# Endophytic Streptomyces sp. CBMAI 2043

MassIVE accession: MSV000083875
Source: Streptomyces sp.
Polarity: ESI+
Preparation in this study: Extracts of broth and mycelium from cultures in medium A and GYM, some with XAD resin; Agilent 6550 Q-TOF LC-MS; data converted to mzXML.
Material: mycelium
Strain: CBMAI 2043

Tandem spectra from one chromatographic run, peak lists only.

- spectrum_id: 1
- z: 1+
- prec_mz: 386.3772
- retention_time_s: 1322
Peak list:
- 386.3813 | 100
- 200.1463 | 3
- 172.1102 | 2
- 152.1081 | 2
- 133.0856 | 3
- 122.0658 | 3
- 120.0849 | 5
- 118.0668 | 4
- 116.0878 | 3
- 104.0523 | 5
- 102.0738 | 6
- 88.0585 | 4
- 77.0048 | 3
- 76.0257 | 10
- 75.0258 | 53
- 74.0968 | 2
- 73.0645 | 3
- 58.0643 | 3

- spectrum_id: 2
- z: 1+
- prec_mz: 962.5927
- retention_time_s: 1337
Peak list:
- 962.6033 | 100
- 934.6196 | 2
- 920.2334 | 3
- 909.3039 | 1
- 877.5345 | 3
- 831.8510 | 2
- 812.9788 | 1
- 811.9324 | 2
- 802.7263 | 3
- 764.1479 | 1
- 755.4910 | 5
- 747.4042 | 2
- 724.0605 | 1
- 719.1095 | 3
- 662.6887 | 9
- 646.2589 | 2
- 550.0154 | 2
- 445.0456 | 1
- 442.0132 | 1
- 418.8620 | 3
- 317.8737 | 3
- 299.2039 | 3

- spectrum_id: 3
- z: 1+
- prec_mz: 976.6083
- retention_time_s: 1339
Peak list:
- 976.6183 | 100
- 937.4900 | 1
- 936.4908 | 1
- 883.8735 | 1
- 688.4734 | 2
- 651.4244 | 1
- 579.0348 | 1
- 486.8645 | 1
- 461.2106 | 1
- 309.2841 | 1

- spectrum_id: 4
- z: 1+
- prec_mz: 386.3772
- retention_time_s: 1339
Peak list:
- 386.3817 | 100
- 369.2552 | 3
- 368.3713 | 3
- 328.2491 | 4
- 304.8631 | 2
- 261.1588 | 2
- 235.1542 | 2
- 228.1388 | 3
- 221.1654 | 2
- 146.9345 | 2
- 127.0925 | 3
- 122.0629 | 5
- 120.0846 | 7
- 104.0532 | 3
- 102.0728 | 4
- 101.0388 | 3
- 91.0361 | 2
- 90.0614 | 2
- 89.0582 | 2
- 77.0225 | 2
- 76.0254 | 3
- 75.0261 | 35

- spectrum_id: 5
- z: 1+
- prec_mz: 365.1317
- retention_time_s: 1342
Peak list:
- 365.1355 | 100
- 319.3358 | 4
- 311.1710 | 3
- 310.2166 | 2
- 305.2201 | 4
- 287.1903 | 3
- 268.1281 | 3
- 265.1755 | 5
- 265.1455 | 4
- 231.1876 | 3
- 227.0932 | 7
- 225.1833 | 5
- 197.1286 | 9
- 175.0992 | 5
- 159.0822 | 4
- 151.0948 | 4
- 135.1185 | 4
- 127.0852 | 12
- 127.0149 | 3
- 101.0618 | 4
- 86.1065 | 5
- 58.0646 | 3

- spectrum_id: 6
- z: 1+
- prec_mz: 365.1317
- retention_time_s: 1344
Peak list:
- 365.1344 | 100
- 324.3215 | 11
- 312.1875 | 9
- 284.1812 | 8
- 256.2622 | 9
- 243.1017 | 29
- 210.1157 | 14
- 206.1571 | 9
- 203.0510 | 8
- 192.1372 | 8
- 188.1104 | 7
- 172.1130 | 10
- 166.1612 | 11
- 163.0770 | 12
- 155.0875 | 9
- 152.1035 | 12
- 128.1081 | 14
- 127.0147 | 7
- 111.1179 | 14
- 105.0318 | 7
- 98.9848 | 7
- 58.0643 | 11

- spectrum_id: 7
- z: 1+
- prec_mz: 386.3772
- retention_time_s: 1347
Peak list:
- 386.3813 | 100
- 317.2218 | 3
- 122.0622 | 4
- 120.0837 | 9
- 105.0557 | 3
- 104.0527 | 6
- 102.0736 | 8
- 93.0366 | 4
- 77.0052 | 3
- 76.0251 | 5
- 75.0259 | 54

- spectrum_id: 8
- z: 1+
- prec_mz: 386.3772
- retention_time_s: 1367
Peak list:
- 386.3818 | 100
- 120.0844 | 8
- 104.0532 | 7
- 102.0740 | 9
- 77.0046 | 5
- 75.0258 | 45
- 61.0094 | 2

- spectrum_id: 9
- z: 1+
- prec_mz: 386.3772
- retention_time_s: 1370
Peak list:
- 386.3820 | 100
- 160.1101 | 2
- 122.0622 | 3
- 120.0841 | 8
- 104.0521 | 9
- 102.0734 | 11
- 76.0270 | 3
- 75.0261 | 44

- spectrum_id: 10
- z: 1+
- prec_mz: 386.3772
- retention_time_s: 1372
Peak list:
- 386.3815 | 100
- 371.2339 | 2
- 369.2544 | 1
- 351.2442 | 2
- 277.0996 | 2
- 275.0663 | 2
- 183.1569 | 2
- 175.1489 | 2
- 120.0841 | 9
- 104.0527 | 8
- 102.0733 | 9
- 93.0371 | 2
- 90.9758 | 1
- 89.0602 | 2
- 88.0586 | 2
- 77.0244 | 2
- 77.0045 | 2
- 76.0282 | 3
- 75.0257 | 34
- 73.0678 | 1
- 61.0101 | 2

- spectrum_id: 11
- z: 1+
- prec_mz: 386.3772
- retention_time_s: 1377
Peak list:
- 386.3811 | 100
- 343.2208 | 1
- 301.1156 | 2
- 122.0621 | 2
- 121.0827 | 1
- 120.0841 | 7
- 104.0527 | 6
- 102.0728 | 4
- 83.0845 | 2
- 77.0227 | 4
- 76.0264 | 3
- 75.0259 | 34

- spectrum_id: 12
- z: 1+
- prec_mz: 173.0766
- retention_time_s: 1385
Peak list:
- 155.1157 | 100
- 145.1803 | 9
- 144.0906 | 13
- 134.0993 | 37
- 132.0027 | 44
- 128.0074 | 22
- 117.0019 | 13
- 112.9766 | 20
- 107.0492 | 48
- 102.0738 | 11
- 87.0431 | 59
- 86.0587 | 9
- 62.9815 | 21

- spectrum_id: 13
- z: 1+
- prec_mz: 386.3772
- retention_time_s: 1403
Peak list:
- 386.3814 | 100
- 121.0867 | 2
- 120.0833 | 5
- 104.0527 | 8
- 102.0731 | 6
- 77.0243 | 2
- 77.0045 | 2
- 75.0262 | 33
- 61.0101 | 1

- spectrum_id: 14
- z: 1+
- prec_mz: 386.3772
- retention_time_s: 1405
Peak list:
- 386.3814 | 100
- 349.0672 | 1
- 309.1905 | 1
- 234.1457 | 1
- 133.1056 | 1
- 120.0842 | 9
- 106.0681 | 2
- 104.0522 | 7
- 102.0729 | 5
- 93.0354 | 2
- 88.0578 | 2
- 77.0227 | 1
- 77.0049 | 2
- 76.0264 | 2
- 75.0261 | 27
- 73.0647 | 1

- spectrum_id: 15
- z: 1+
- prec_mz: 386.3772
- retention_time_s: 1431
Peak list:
- 386.3814 | 100
- 122.0639 | 3
- 120.0843 | 5
- 104.0526 | 6
- 102.0734 | 9
- 88.0583 | 3
- 76.0279 | 2
- 75.0260 | 40

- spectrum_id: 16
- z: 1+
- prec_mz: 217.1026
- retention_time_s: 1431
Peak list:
- 217.1039 | 100
- 203.1567 | 3
- 203.0803 | 7
- 202.1965 | 2
- 202.1594 | 10
- 191.1097 | 7
- 187.0790 | 2
- 177.1116 | 4
- 177.0931 | 9
- 176.1551 | 2
- 163.0760 | 7
- 149.0920 | 6
- 143.0797 | 5
- 124.9663 | 14
- 123.0799 | 4
- 120.0538 | 4
- 96.9604 | 16
- 94.9669 | 3
- 80.9482 | 4
- 55.9327 | 1

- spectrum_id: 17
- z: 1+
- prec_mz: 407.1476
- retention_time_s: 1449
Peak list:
- 407.1503 | 77
- 392.2729 | 55
- 392.2252 | 54
- 390.2262 | 50
- 368.2449 | 65
- 366.1328 | 79
- 352.2513 | 57
- 352.1411 | 100
- 351.2163 | 42
- 339.1982 | 41
- 339.1536 | 65
- 315.1563 | 76
- 307.9435 | 73
- 285.0734 | 46
- 263.1248 | 91
- 261.0991 | 61
- 196.1738 | 44
- 190.1597 | 61
- 178.1252 | 48
- 175.1116 | 57
- 167.1222 | 48
- 96.0428 | 64

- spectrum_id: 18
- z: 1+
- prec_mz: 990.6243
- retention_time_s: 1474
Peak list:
- 990.6349 | 100
- 962.6404 | 1
- 932.5959 | 1
- 918.5840 | 2
- 917.5811 | 4
- 792.4988 | 1
- 619.8297 | 1
- 391.1740 | 1

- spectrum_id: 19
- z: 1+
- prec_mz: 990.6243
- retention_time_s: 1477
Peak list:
- 990.6377 | 100
- 975.6069 | 4
- 932.5910 | 6
- 917.5881 | 4
- 863.5212 | 5
- 856.3648 | 5
- 834.6047 | 4
- 780.2079 | 4
- 677.2448 | 4
- 635.0336 | 2
- 634.8856 | 1
- 578.3199 | 2
- 550.2803 | 4
- 490.3412 | 2
- 439.1654 | 2
- 323.0809 | 5
- 304.2939 | 3
- 299.0615 | 3

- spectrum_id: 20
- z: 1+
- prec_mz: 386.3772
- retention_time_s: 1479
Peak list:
- 386.3817 | 100
- 122.0648 | 2
- 120.0843 | 7
- 104.0530 | 4
- 102.0732 | 7
- 93.0372 | 2
- 88.0580 | 2
- 76.0277 | 2
- 75.0259 | 34
- 72.0811 | 2
- 61.0099 | 2

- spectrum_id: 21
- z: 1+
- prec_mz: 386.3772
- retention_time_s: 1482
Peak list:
- 386.3818 | 100
- 122.0639 | 2
- 120.0842 | 6
- 104.0528 | 6
- 102.0734 | 5
- 93.0364 | 2
- 88.0574 | 1
- 76.0260 | 3
- 75.0262 | 32

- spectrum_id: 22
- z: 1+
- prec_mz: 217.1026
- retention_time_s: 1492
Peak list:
- 217.1049 | 100
- 204.1263 | 4
- 203.0708 | 2
- 202.1264 | 3
- 190.1268 | 3
- 189.1158 | 3
- 188.1398 | 15
- 186.0160 | 3
- 178.1251 | 5
- 171.1186 | 13
- 161.0959 | 3
- 158.0785 | 7
- 152.0823 | 1
- 123.0801 | 7
- 103.0531 | 6
- 96.9609 | 11
- 93.0715 | 8
- 89.0587 | 5
- 81.0327 | 22
- 80.9486 | 1
- 58.0771 | 1
- 55.0543 | 10

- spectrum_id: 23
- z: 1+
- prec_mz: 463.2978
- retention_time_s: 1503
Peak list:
- 463.3033 | 100
- 448.2656 | 1
- 423.2598 | 1
- 385.1788 | 1
- 361.2220 | 1
- 357.1472 | 2
- 337.1642 | 1
- 297.1934 | 1
- 271.1193 | 2
- 261.1047 | 2
- 255.0554 | 2
- 199.0961 | 5
- 194.1122 | 2
- 191.0656 | 1
- 186.0922 | 1
- 164.1063 | 1
- 153.0047 | 5
- 142.9406 | 2
- 127.0349 | 2
- 116.0877 | 1
- 107.9667 | 2
- 106.9492 | 1

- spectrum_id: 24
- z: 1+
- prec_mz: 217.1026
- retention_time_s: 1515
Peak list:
- 217.1039 | 100
- 205.1220 | 5
- 204.1263 | 7
- 203.1691 | 7
- 203.1445 | 7
- 202.1259 | 4
- 192.0666 | 4
- 189.1032 | 2
- 177.0983 | 5
- 175.1481 | 10
- 175.1103 | 4
- 149.1212 | 2
- 148.0762 | 3
- 146.0967 | 2
- 135.0787 | 1
- 133.0851 | 4
- 132.0901 | 1
- 110.0600 | 3
- 83.0866 | 3
- 71.0486 | 8

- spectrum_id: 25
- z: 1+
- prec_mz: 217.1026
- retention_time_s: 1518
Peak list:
- 217.1054 | 100
- 205.1214 | 19
- 204.1212 | 3
- 202.0694 | 5
- 200.8257 | 4
- 199.0612 | 5
- 191.1046 | 3
- 179.1432 | 3
- 179.1092 | 3
- 177.1255 | 7
- 176.1091 | 14
- 175.1483 | 4
- 161.0694 | 2
- 159.0795 | 3
- 158.1087 | 5
- 139.0056 | 2
- 125.0940 | 10
- 124.9695 | 8
- 123.0805 | 4
- 121.0673 | 2
- 96.9595 | 7
- 81.0716 | 6

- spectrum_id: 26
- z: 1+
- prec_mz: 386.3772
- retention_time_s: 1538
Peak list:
- 386.3817 | 100
- 120.0843 | 7
- 104.0525 | 5
- 102.0733 | 6
- 76.0272 | 2
- 75.0257 | 36

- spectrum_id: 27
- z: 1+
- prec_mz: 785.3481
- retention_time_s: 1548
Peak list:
- 785.3576 | 100
- 746.3718 | 2
- 730.3588 | 1
- 697.3096 | 12
- 594.3727 | 1
- 567.1354 | 3
- 561.9068 | 2
- 446.8979 | 2
- 430.9105 | 2
- 416.8689 | 2
- 401.0435 | 2
- 386.3799 | 3
- 362.9250 | 2
- 352.9002 | 1
- 335.1634 | 2
- 312.1552 | 1
- 229.0234 | 2
- 221.1394 | 4
- 145.1213 | 1
- 144.1153 | 2
- 89.0579 | 2
- 71.0485 | 3

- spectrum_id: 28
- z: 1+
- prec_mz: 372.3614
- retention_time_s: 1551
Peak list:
- 372.3655 | 100
- 354.3535 | 4
- 301.2294 | 4
- 255.2346 | 6
- 164.1069 | 5
- 113.0770 | 4
- 108.0477 | 5
- 106.0683 | 22
- 102.0734 | 4
- 93.0362 | 5
- 90.0369 | 16
- 89.0565 | 4
- 88.0580 | 34
- 81.0699 | 5
- 77.0045 | 5
- 76.0282 | 8
- 75.0257 | 95
- 74.0422 | 6

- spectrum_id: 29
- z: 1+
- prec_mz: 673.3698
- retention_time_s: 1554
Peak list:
- 673.3772 | 100
- 657.4120 | 6
- 640.4096 | 3
- 621.3785 | 3
- 618.4523 | 3
- 585.3381 | 2
- 571.1837 | 2
- 516.2705 | 2
- 506.3439 | 2
- 458.2083 | 2
- 453.1612 | 3
- 452.9919 | 1
- 436.9726 | 1
- 426.1537 | 2
- 425.2552 | 1
- 393.1837 | 2
- 309.9844 | 2
- 279.2030 | 2
- 226.9513 | 8
- 224.1359 | 2
- 91.0546 | 2
- 81.0324 | 3

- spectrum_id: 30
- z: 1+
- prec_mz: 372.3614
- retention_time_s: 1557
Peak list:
- 372.3658 | 82
- 326.3236 | 6
- 298.3449 | 4
- 284.2690 | 4
- 271.1184 | 5
- 255.2345 | 6
- 255.1906 | 5
- 106.0682 | 12
- 99.0626 | 4
- 90.0363 | 18
- 88.0568 | 20
- 77.0075 | 6
- 76.0260 | 6
- 75.0262 | 100

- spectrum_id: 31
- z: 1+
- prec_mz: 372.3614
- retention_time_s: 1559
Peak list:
- 372.3652 | 82
- 354.3564 | 4
- 339.3261 | 6
- 127.0937 | 4
- 108.0458 | 4
- 106.0680 | 12
- 93.0358 | 5
- 90.0360 | 8
- 88.0581 | 17
- 75.0256 | 100
- 74.0419 | 5

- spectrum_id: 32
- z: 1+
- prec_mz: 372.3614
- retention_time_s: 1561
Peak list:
- 372.3659 | 59
- 355.3590 | 4
- 354.3573 | 5
- 106.0686 | 20
- 102.0731 | 5
- 90.0369 | 13
- 88.0582 | 25
- 76.0260 | 6
- 75.0261 | 100
- 58.0655 | 5

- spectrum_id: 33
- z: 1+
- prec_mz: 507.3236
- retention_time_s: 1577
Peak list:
- 507.3283 | 100
- 467.3475 | 1
- 381.1861 | 1
- 371.1582 | 2
- 365.2271 | 1
- 355.0724 | 1
- 247.2021 | 1
- 239.0261 | 1
- 194.1545 | 1
- 185.1078 | 1
- 171.0603 | 1
- 125.0937 | 1
- 121.0672 | 1
- 97.0989 | 1
- 74.0950 | 1

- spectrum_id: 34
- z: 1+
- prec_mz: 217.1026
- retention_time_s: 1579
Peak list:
- 206.1354 | 28
- 176.0871 | 40
- 163.1115 | 72
- 161.1353 | 100
- 145.1923 | 44
- 138.9873 | 36
- 137.0948 | 71
- 134.0829 | 39
- 133.0974 | 89
- 124.9663 | 72
- 95.0841 | 70
- 81.0699 | 63
- 57.0703 | 85

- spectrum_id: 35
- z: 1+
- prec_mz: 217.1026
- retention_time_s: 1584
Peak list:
- 217.1056 | 100
- 205.1200 | 17
- 203.1541 | 13
- 189.1611 | 7
- 162.0976 | 6
- 162.0800 | 17
- 149.1128 | 15
- 149.0579 | 37
- 135.1146 | 16
- 135.0434 | 12
- 96.9627 | 3
- 90.9762 | 12

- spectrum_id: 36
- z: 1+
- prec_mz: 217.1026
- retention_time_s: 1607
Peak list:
- 217.1045 | 100
- 205.1248 | 27
- 203.1446 | 4
- 178.1207 | 8
- 176.1057 | 6
- 149.0580 | 6
- 141.0682 | 30
- 136.0249 | 5
- 109.0759 | 12
- 107.0876 | 2
- 90.9789 | 13
- 80.9455 | 12
- 80.0521 | 18
- 69.0323 | 11
- 56.0486 | 11
- 55.0567 | 11
- 55.0190 | 8

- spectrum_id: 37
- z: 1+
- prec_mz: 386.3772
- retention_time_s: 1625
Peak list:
- 386.3817 | 100
- 122.0631 | 2
- 120.0844 | 9
- 116.0880 | 2
- 104.0524 | 6
- 102.0732 | 6
- 77.0231 | 2
- 76.0273 | 2
- 75.0259 | 38

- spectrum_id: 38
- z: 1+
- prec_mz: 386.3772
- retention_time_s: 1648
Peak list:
- 386.3824 | 100
- 342.3174 | 2
- 136.0803 | 2
- 122.0625 | 2
- 120.0844 | 11
- 105.0524 | 2
- 104.0706 | 3
- 104.0525 | 9
- 102.0733 | 9
- 89.0610 | 2
- 76.0260 | 2
- 75.0262 | 44

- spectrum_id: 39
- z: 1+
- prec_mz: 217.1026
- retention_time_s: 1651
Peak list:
- 217.1042 | 100
- 205.1205 | 25
- 204.9321 | 3
- 203.1447 | 16
- 164.1094 | 10
- 150.1150 | 6
- 150.1018 | 16
- 138.0895 | 11
- 121.1017 | 22
- 97.0996 | 26
- 55.0596 | 3

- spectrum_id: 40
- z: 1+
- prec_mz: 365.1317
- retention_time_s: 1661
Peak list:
- 365.1358 | 100
- 327.0661 | 1
- 324.3648 | 3
- 321.0675 | 2
- 259.1805 | 2
- 255.0957 | 3
- 245.0762 | 2
- 244.1033 | 4
- 243.0996 | 4
- 202.1209 | 2
- 192.9925 | 4
- 159.1186 | 4
- 155.0872 | 16
- 121.0977 | 3
- 116.0689 | 2
- 101.0612 | 8
- 67.0506 | 4

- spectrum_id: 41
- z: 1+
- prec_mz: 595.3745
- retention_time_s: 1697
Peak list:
- 595.3816 | 100
- 509.2675 | 1
- 487.7875 | 1
- 428.3087 | 1
- 283.1390 | 1
- 268.1224 | 1
- 235.2048 | 1
- 214.1179 | 1
- 178.1220 | 1
- 133.0844 | 1
- 125.0590 | 1
- 90.0547 | 1
- 73.0646 | 2

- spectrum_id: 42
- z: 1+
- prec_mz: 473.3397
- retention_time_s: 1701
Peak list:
- 473.3452 | 100
- 432.2602 | 1
- 238.1137 | 1
- 186.0836 | 1
- 172.1144 | 1
- 133.0839 | 1
- 69.0698 | 2

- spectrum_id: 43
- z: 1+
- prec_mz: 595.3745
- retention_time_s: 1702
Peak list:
- 595.3812 | 100
- 520.1560 | 1
- 456.2234 | 1
- 450.2891 | 1
- 449.2775 | 1
- 395.1953 | 1
- 353.1214 | 2
- 249.1626 | 1
- 133.0851 | 1
- 98.0715 | 1
- 89.0599 | 1
- 85.0994 | 1
- 85.0650 | 1

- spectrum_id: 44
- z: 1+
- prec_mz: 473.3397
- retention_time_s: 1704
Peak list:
- 473.3449 | 100
- 456.4556 | 1
- 316.1833 | 1
- 210.1250 | 1
- 180.1102 | 1
- 172.1187 | 1
- 171.1369 | 1
- 165.0911 | 1
- 133.0857 | 1
- 128.1466 | 1
- 121.0674 | 1
- 116.0538 | 2
- 107.0708 | 1
- 103.0744 | 1
- 59.0599 | 1
- 57.0694 | 1

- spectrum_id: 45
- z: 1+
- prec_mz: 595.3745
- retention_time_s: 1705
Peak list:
- 595.3820 | 100
- 523.9475 | 1
- 510.2733 | 1
- 395.2073 | 1
- 305.2084 | 1
- 243.1242 | 1
- 214.2346 | 1
- 185.1552 | 1
- 177.1166 | 1
- 57.0696 | 1

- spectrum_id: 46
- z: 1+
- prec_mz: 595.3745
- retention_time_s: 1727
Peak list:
- 595.3833 | 100
- 555.2549 | 1
- 534.5461 | 1
- 464.3048 | 1
- 456.2230 | 2
- 408.2222 | 1
- 265.0681 | 1
- 255.2280 | 1
- 253.1035 | 1
- 241.9644 | 1
- 230.1118 | 1
- 229.1428 | 1
- 229.0800 | 1
- 209.1165 | 1
- 185.1557 | 3
- 133.0854 | 1
- 128.0431 | 1
- 111.0417 | 1
- 89.0603 | 2

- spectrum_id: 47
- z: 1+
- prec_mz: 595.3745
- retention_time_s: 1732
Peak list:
- 595.3807 | 100
- 581.3610 | 1
- 577.8211 | 1
- 568.7432 | 1
- 360.1781 | 1
- 342.9392 | 1
- 331.1739 | 1
- 301.1040 | 2
- 215.1298 | 1
- 199.0957 | 1
- 185.1591 | 1
- 89.0603 | 1
- 71.0839 | 1
- 57.0678 | 1

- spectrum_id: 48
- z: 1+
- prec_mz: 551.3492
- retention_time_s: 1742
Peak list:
- 551.3560 | 100
- 199.0957 | 1
- 142.0609 | 1
- 111.0416 | 1

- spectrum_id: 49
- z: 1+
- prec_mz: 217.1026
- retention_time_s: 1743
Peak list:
- 217.1056 | 100
- 205.1208 | 10
- 203.0909 | 4
- 191.1671 | 14
- 180.0365 | 8
- 177.1202 | 4
- 159.0797 | 6
- 121.0647 | 13
- 118.1069 | 1
- 94.0678 | 5
- 92.9480 | 3
- 70.0644 | 5

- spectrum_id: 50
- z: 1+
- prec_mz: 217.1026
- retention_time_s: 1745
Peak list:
- 217.1048 | 100
- 205.1244 | 21
- 204.9342 | 1
- 189.1226 | 3
- 163.1381 | 7
- 137.0989 | 4
- 121.9896 | 8
- 55.0543 | 13

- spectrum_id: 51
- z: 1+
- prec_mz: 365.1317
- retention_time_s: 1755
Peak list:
- 365.1361 | 100
- 324.0670 | 2
- 275.1525 | 2
- 273.1837 | 3
- 265.1366 | 3
- 263.2320 | 3
- 244.1016 | 2
- 243.0996 | 15
- 240.0326 | 4
- 239.0215 | 3
- 233.0788 | 7
- 229.0485 | 4
- 203.0661 | 3
- 195.0391 | 2
- 180.0511 | 1
- 179.1421 | 3
- 155.0898 | 3
- 129.0530 | 2
- 119.0865 | 4
- 105.0340 | 8
- 91.0551 | 2
- 60.0782 | 7

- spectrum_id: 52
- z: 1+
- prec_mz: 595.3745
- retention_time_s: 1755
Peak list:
- 595.3825 | 100
- 495.3917 | 1
- 493.3398 | 3
- 414.9475 | 1
- 342.9399 | 1
- 333.2057 | 1
- 315.1613 | 1
- 239.0269 | 1
- 117.0882 | 1
- 74.0669 | 1
- 73.0643 | 1
- 59.0497 | 1

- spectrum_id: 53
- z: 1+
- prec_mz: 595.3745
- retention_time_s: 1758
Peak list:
- 595.3823 | 100
- 531.3665 | 1
- 509.2747 | 2
- 495.3835 | 1
- 470.9448 | 1
- 389.3257 | 1
- 375.0031 | 1
- 331.1748 | 2
- 323.1589 | 1
- 307.1078 | 2
- 256.0634 | 1
- 255.2306 | 1
- 215.0905 | 1
- 185.1552 | 1
- 184.9812 | 1
- 105.0345 | 2
- 80.9486 | 1
- 71.0862 | 1
- 58.0646 | 1
- 57.0695 | 1

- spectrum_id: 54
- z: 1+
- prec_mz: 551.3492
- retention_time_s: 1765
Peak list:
- 551.3562 | 100
- 471.3316 | 1
- 298.3493 | 1
- 170.0923 | 1
- 111.0415 | 1

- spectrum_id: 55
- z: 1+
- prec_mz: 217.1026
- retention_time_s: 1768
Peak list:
- 217.1053 | 100
- 205.1339 | 2
- 164.1200 | 5
- 163.1079 | 4
- 160.0755 | 4
- 151.0571 | 3
- 149.1259 | 2
- 148.0808 | 4
- 141.0361 | 2
- 137.0991 | 1
- 137.0586 | 3
- 135.0868 | 2
- 93.0704 | 2
- 55.0184 | 2

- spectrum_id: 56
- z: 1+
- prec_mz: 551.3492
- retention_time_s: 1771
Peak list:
- 551.3557 | 100
- 485.1717 | 1
- 467.3031 | 1
- 255.0580 | 1
- 229.1426 | 1
- 155.0298 | 1
- 71.0836 | 1

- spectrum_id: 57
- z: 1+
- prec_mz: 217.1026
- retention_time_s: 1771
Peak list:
- 217.1044 | 100
- 205.1746 | 5
- 205.1250 | 44
- 179.0680 | 8
- 175.1484 | 8
- 165.9959 | 3
- 149.1200 | 7
- 146.0616 | 17

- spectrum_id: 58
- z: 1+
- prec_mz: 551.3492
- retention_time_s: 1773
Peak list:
- 551.3555 | 100
- 505.2792 | 1
- 465.2507 | 1
- 456.9933 | 1
- 351.2434 | 1
- 299.2531 | 1

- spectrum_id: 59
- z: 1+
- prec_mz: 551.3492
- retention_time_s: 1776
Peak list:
- 551.3563 | 100
- 313.1810 | 1
- 137.0948 | 1
- 112.0490 | 1
- 109.1013 | 1
- 71.0843 | 1
- 61.0472 | 1

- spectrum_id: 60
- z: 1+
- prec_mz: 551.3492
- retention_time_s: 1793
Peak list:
- 551.3565 | 100
- 396.6812 | 1
- 372.1645 | 1
- 297.2780 | 1
- 287.1443 | 2
- 223.1318 | 1
- 139.0730 | 1
- 93.0680 | 1

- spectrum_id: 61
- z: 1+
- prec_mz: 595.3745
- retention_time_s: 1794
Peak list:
- 595.3826 | 100
- 592.9252 | 1
- 554.6761 | 1
- 527.4053 | 1
- 470.2447 | 1
- 458.3356 | 1
- 346.2055 | 1
- 325.1666 | 1
- 324.0040 | 1
- 233.0733 | 1
- 226.9501 | 1
- 225.1104 | 1
- 181.1228 | 1
- 171.1413 | 1
- 135.1156 | 1
- 133.0857 | 2
- 73.0658 | 2

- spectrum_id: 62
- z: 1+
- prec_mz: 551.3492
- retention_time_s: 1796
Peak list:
- 551.3562 | 100
- 371.2426 | 1
- 299.3549 | 1
- 287.1469 | 1
- 264.2755 | 1
- 89.0577 | 1

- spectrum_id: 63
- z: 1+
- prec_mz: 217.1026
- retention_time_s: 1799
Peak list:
- 217.1039 | 100
- 205.1251 | 6
- 200.1496 | 1
- 191.1266 | 2
- 178.1576 | 9
- 147.1146 | 8
- 135.0906 | 6
- 125.0973 | 4
- 91.0643 | 1

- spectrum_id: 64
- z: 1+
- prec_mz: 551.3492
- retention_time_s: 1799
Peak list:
- 551.3557 | 100
- 548.1821 | 1
- 351.0783 | 1
- 316.1796 | 1
- 307.1914 | 1
- 287.1494 | 1
- 183.0978 | 1
